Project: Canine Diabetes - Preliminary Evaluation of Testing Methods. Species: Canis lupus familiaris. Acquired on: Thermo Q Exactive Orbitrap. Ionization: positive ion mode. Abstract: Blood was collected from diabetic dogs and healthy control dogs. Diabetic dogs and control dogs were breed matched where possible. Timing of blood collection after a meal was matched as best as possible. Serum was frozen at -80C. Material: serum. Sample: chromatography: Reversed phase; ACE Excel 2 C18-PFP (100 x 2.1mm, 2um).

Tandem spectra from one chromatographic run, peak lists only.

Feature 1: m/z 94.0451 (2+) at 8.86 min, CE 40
#m/z | Abund
100.0244 | 43
82.5371 | 86
81.0333 | 44
80.5350 | 79
80.0344 | 531
72.0280 | 70
71.5297 | 157
71.0291 | 1000
68.5265 | 156
59.5214 | 227

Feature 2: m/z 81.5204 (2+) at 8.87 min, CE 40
#m/z | Abund
154.1555 | 106
151.2512 | 94
129.2941 | 101
101.7069 | 112
99.2719 | 94
88.1269 | 92
76.5151 | 569
74.0305 | 83
71.0697 | 89
67.5100 | 508
61.2073 | 126
60.4464 | 83
56.9651 | 1000
50.1897 | 96

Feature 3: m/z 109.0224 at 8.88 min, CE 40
#m/z | Abund
96.0095 | 292
87.0040 | 1000
86.0065 | 86
72.9370 | 44

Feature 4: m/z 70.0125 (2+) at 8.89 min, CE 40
#m/z | Abund
110.1527 | 529
102.7810 | 472
74.2105 | 552
62.3681 | 595
61.4780 | 498
60.8768 | 551
56.9650 | 1000
55.5573 | 477

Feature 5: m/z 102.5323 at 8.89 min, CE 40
#m/z | Abund
88.0233 | 358
79.0179 | 235
61.0400 | 57
56.9651 | 1000

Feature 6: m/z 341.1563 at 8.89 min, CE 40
#m/z | Abund
341.1557 | 1000
313.2072 | 509
305.1790 | 546
285.2974 | 538
116.1334 | 512

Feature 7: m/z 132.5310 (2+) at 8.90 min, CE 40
#m/z | Abund
135.9696 | 145
118.9672 | 81
117.9594 | 158
116.9722 | 81
115.9639 | 195
109.5151 | 73
108.5174 | 73
107.0125 | 124
106.0146 | 160
100.5098 | 153
99.5121 | 133
99.0057 | 74
98.5082 | 46
98.0186 | 102
98.0072 | 811
97.5263 | 92
97.5110 | 107
97.0285 | 212
97.0095 | 1000
89.0020 | 479
88.5206 | 157
88.5061 | 67
88.0231 | 270
88.0043 | 469
86.0964 | 72
86.0180 | 190
85.5206 | 451
77.0129 | 226
76.5152 | 401
60.0447 | 105
56.9651 | 369

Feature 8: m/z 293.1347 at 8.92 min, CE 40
#m/z | Abund
293.1357 | 1000
224.2869 | 252
187.3308 | 235
169.2618 | 249
108.6124 | 241
92.5400 | 248
57.1547 | 238

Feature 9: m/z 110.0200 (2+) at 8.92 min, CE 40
#m/z | Abund
131.9739 | 190
113.9634 | 287
98.5121 | 50
97.0096 | 40
96.0095 | 289
87.5050 | 52
87.0040 | 1000
72.9371 | 49

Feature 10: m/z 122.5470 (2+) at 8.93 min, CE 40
#m/z | Abund
99.5309 | 47
97.0285 | 87
90.5259 | 43
88.5250 | 44
88.0231 | 1000
85.5203 | 50
79.0179 | 796
76.5151 | 414
70.0125 | 77
67.5100 | 424
58.5048 | 100
56.9651 | 864

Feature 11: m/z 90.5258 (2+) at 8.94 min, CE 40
#m/z | Abund
153.0836 | 43
152.1502 | 59
121.0402 | 56
101.9826 | 49
88.4240 | 47
88.0229 | 79
82.3267 | 47
79.0179 | 86
76.5151 | 500
67.5100 | 376
66.1450 | 43
58.5049 | 66
56.9651 | 1000

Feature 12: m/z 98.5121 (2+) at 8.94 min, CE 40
#m/z | Abund
131.9741 | 424
113.9635 | 467
88.0229 | 126
87.0040 | 965
76.5153 | 441
73.7367 | 85
72.9372 | 75
71.0492 | 87
58.0289 | 96
57.0532 | 92
57.0450 | 413
56.9651 | 1000

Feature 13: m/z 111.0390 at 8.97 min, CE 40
#m/z | Abund
97.0096 | 153
96.0094 | 382
90.9474 | 44
88.0232 | 115
88.0043 | 151
87.0040 | 1000
86.0182 | 48
77.0128 | 43
72.9370 | 46
56.9651 | 240

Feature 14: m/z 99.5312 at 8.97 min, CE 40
#m/z | Abund
88.0235 | 339
87.0047 | 227
83.0857 | 217
56.9651 | 1000

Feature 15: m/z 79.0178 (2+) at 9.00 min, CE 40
#m/z | Abund
128.6870 | 124
123.1209 | 106
121.4614 | 155
107.4405 | 105
104.2886 | 110
98.7446 | 133
88.7879 | 117
76.5155 | 131
74.0435 | 128
73.6431 | 117
68.9775 | 120
67.5102 | 156
60.0448 | 504
56.9651 | 1000
52.0184 | 117

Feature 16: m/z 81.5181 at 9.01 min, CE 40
#m/z | Abund
76.5153 | 509
67.5099 | 331
60.1794 | 68
58.5047 | 78
57.1722 | 61
56.9651 | 1000

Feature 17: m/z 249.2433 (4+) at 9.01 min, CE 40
#m/z | Abund
974.3442 | 583
825.0246 | 584
657.7585 | 615
277.5200 | 677
208.5291 | 536
198.1989 | 541
140.1433 | 1000
129.2997 | 484
124.0872 | 530
122.5900 | 565
122.2605 | 573
112.7573 | 530
69.7064 | 564

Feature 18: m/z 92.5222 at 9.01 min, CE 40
#m/z | Abund
85.5523 | 584
78.5118 | 734
64.8634 | 528
60.9578 | 1000
59.9907 | 539

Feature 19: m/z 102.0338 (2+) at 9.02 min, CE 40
#m/z | Abund
88.0232 | 378
85.5207 | 59
79.0180 | 281
76.5153 | 440
67.5100 | 405
60.0448 | 160
58.5048 | 107
56.9651 | 1000

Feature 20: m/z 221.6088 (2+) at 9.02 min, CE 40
#m/z | Abund
420.8563 | 321
375.8754 | 269
350.0234 | 249
235.3094 | 248
210.1013 | 1000
201.0961 | 511
197.0676 | 273
107.9589 | 244
92.0829 | 504
81.7463 | 262
75.7712 | 286
56.9652 | 546

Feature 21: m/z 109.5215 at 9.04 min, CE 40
#m/z | Abund
96.0094 | 285
87.0040 | 1000
86.0065 | 57
77.9984 | 44
72.9371 | 57

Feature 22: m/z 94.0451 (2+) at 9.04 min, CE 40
#m/z | Abund
82.5371 | 87
80.5350 | 92
80.0344 | 558
72.0280 | 73
71.5298 | 126
71.0291 | 1000
68.5265 | 161
59.5213 | 204

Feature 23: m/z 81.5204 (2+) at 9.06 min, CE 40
#m/z | Abund
122.6088 | 124
105.3309 | 125
85.5208 | 142
77.3325 | 110
76.5153 | 473
67.5099 | 119
56.9651 | 1000
54.0343 | 144
53.6269 | 123

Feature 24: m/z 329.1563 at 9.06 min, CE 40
#m/z | Abund
329.1573 | 1000
176.0050 | 184
123.0417 | 379
117.6416 | 205
83.2227 | 212

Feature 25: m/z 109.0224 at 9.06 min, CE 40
#m/z | Abund
96.0094 | 248
87.0040 | 1000
86.0065 | 88
77.9986 | 48
72.9370 | 53

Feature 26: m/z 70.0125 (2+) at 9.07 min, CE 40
#m/z | Abund
92.5742 | 1000
57.4492 | 875

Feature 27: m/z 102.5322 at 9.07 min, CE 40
#m/z | Abund
88.0231 | 325
79.0179 | 283
61.0399 | 72
56.9651 | 1000

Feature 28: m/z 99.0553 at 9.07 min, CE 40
#m/z | Abund
87.0041 | 411
72.9373 | 163
71.0498 | 170
56.9651 | 1000

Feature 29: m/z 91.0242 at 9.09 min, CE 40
#m/z | Abund
85.3764 | 42
76.5151 | 439
67.5100 | 601
56.9651 | 1000
50.7805 | 45

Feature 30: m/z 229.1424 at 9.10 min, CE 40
#m/z | Abund
145.6682 | 872
128.6715 | 841
128.5335 | 983
114.5141 | 937
83.2387 | 971
74.8336 | 907
74.7848 | 893
69.5391 | 1000
